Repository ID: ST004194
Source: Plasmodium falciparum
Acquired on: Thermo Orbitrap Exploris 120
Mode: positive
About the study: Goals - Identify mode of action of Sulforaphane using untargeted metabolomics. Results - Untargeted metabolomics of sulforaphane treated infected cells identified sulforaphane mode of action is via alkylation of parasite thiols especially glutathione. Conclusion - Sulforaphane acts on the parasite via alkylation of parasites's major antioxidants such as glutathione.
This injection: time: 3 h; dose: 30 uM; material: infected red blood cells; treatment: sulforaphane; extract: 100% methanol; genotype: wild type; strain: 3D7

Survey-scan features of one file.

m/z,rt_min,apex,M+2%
782.604,4.16,2.7e5,-
855.579,4.16,2.4e5,-
80.062,4.16,2.3e5,-
81.045,4.18,2.0e6,-
72.081,4.18,1.6e6,-
689.592,4.18,4.6e5,-
613.183,4.18,3.0e5,-
189.123,4.18,2.2e5,-
774.637,4.19,5.8e5,-
703.547,4.19,3.0e5,-
82.953,4.21,1.4e6,-
759.224,4.21,4.2e5,-
721.595,4.21,3.6e5,-
146.980,4.22,5.7e5,-
604.538,4.22,5.5e5,-
732.589,4.22,4.7e5,-
257.150,4.22,2.5e5,-
84.846,4.24,5.4e5,-
614.563,4.24,5.4e5,-
606.554,4.24,4.4e5,-
213.095,4.24,2.8e5,-
730.594,4.24,2.3e5,-
70.953,4.25,3.3e5,-
343.198,4.25,2.7e5,-
676.661,4.25,2.3e5,-
761.542,4.27,1.1e6,-
760.488,4.27,5.6e5,-
763.531,4.27,3.1e5,-
760.708,4.27,2.7e5,-
789.671,4.29,8.1e5,-
84.398,4.29,7.3e5,-
166.089,4.29,6.1e5,-
759.610,4.29,3.8e5,-
665.591,4.29,3.5e5,-
865.580,4.29,3.3e5,-
814.633,4.30,1.6e6,-
792.630,4.30,9.0e5,-
339.289,4.30,7.5e5,-
748.529,4.30,3.3e5,-
699.257,4.30,2.2e5,-
789.679,4.32,4.7e5,-
789.581,4.32,4.2e5,-
83.177,4.32,3.2e5,-
190.107,4.32,3.0e5,-
113.107,4.33,5.4e5,-
818.662,4.33,4.7e5,-
274.274,4.33,4.4e5,-
215.139,4.33,3.0e5,-
777.620,4.35,5.9e5,-
90.634,4.35,3.1e5,-
174.128,4.35,2.6e5,-
300.278,4.36,3.7e5,-
646.614,4.38,1.0e6,-
760.513,4.38,6.5e5,-
721.593,4.38,3.7e5,-
620.598,4.38,3.2e5,-
213.123,4.38,2.7e5,-
348.773,4.38,2.6e5,-
781.594,4.39,7.0e5,-
698.255,4.39,3.6e5,-
834.239,4.39,3.3e5,-
627.576,4.39,2.7e5,-
761.647,4.41,4.8e5,-
341.305,4.41,3.1e5,-
650.633,4.41,2.2e5,-
279.093,4.42,4.1e5,-
601.519,4.42,3.1e5,-
625.237,4.42,2.9e5,-
74.060,4.42,2.4e5,-
803.636,4.44,1.2e6,-
642.594,4.44,4.2e5,-
760.476,4.44,2.8e5,-
84.734,4.47,1.1e6,-
631.622,4.47,3.9e5,-
802.632,4.48,2.2e6,-
816.648,4.48,1.9e6,-
82.953,4.48,1.4e6,-
622.614,4.48,4.7e5,-
729.563,4.48,2.4e5,-
837.547,4.48,2.3e5,-
605.551,4.50,9.1e5,-
1032.818,4.50,4.1e5,-
179.035,4.50,2.6e5,-
765.527,4.50,2.5e5,-
632.525,4.50,2.4e5,-
761.552,4.51,5.3e5,-
832.241,4.51,4.8e5,-
1029.793,4.51,3.0e5,-
1005.793,4.53,6.2e5,-
130.086,4.53,2.3e5,-
630.618,4.55,7.3e5,-
343.161,4.55,2.8e5,-
720.551,4.56,2.2e6,-
1030.805,4.56,1.0e6,-
1002.774,4.56,4.1e5,-
90.634,4.56,3.7e5,-
760.621,4.58,1.3e6,-
761.647,4.58,4.7e5,-
775.641,4.58,3.4e5,-
1033.823,4.58,2.7e5,-
